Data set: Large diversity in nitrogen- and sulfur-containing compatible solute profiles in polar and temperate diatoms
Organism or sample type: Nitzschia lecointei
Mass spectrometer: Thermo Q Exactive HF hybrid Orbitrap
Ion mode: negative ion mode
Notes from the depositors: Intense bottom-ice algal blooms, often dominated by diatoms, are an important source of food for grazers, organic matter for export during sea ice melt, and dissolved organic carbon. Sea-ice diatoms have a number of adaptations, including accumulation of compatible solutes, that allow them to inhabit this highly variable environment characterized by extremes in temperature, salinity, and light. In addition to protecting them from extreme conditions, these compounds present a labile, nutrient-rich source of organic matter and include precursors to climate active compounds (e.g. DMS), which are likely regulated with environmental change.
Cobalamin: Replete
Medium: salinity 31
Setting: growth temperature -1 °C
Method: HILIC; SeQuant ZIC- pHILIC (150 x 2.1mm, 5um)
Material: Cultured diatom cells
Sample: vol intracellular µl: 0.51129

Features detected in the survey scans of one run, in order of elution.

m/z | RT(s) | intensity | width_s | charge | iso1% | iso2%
93.008 | 922 | 2.7e5 | 9 | - | - | -
144.056 | 922 | 2.6e5 | 12 | - | - | -
116.024 | 922 | 2.5e5 | 7 | - | - | -
224.906 | 922 | 2.4e5 | 30 | - | - | -
164.046 | 922 | 1.9e5 | 12 | - | - | -
87.019 | 922 | 1.6e5 | 34 | - | - | -
87.044 | 922 | 1.5e5 | 23 | - | - | -
119.060 | 922 | 1.5e5 | 6 | - | - | -
89.023 | 922 | 1.4e5 | 4 | - | - | -
228.089 | 922 | 1.3e5 | 7 | - | - | -
137.035 | 923 | 2.4e5 | 50 | - | - | -
60.979 | 923 | 2.3e5 | 21 | - | - | -
117.018 | 923 | 1.2e5 | 19 | - | - | -
82.029 | 924 | 6.4e5 | 10 | - | - | -
133.051 | 924 | 5.5e5 | 9 | - | - | -
108.019 | 924 | 3.2e5 | 8 | - | - | -
111.019 | 924 | 2.5e5 | 15 | - | - | -
71.013 | 924 | 2.3e5 | 88 | - | - | -
115.075 | 924 | 1.9e5 | 41 | - | - | -
161.083 | 924 | 1.3e5 | 11 | - | - | -
122.035 | 925 | 5.6e5 | 10 | - | - | -
171.067 | 925 | 5.4e5 | 12 | - | - | -
82.040 | 925 | 5.0e5 | 9 | - | - | -
107.024 | 925 | 4.6e5 | 11 | - | - | -
107.043 | 925 | 4.3e5 | 17 | - | - | -
158.008 | 925 | 4.3e5 | 33 | - | - | -
186.078 | 925 | 4.2e5 | 9 | - | - | -
175.062 | 925 | 3.8e5 | 12 | - | - | -
124.051 | 925 | 3.8e5 | 23 | - | - | -
147.067 | 925 | 3.7e5 | 12 | - | - | -
177.078 | 925 | 3.2e5 | 9 | - | - | -
121.040 | 925 | 2.8e5 | 13 | - | - | -
166.062 | 925 | 2.7e5 | 6 | - | - | -
173.083 | 925 | 2.3e5 | 13 | - | - | -
172.062 | 925 | 2.2e5 | 10 | - | - | -
190.073 | 925 | 2.1e5 | 11 | - | - | -
183.067 | 925 | 2.0e5 | 12 | - | - | -
173.046 | 925 | 2.0e5 | 21 | - | - | -
146.035 | 925 | 1.9e5 | 7 | - | - | -
135.055 | 925 | 1.8e5 | 17 | - | - | -
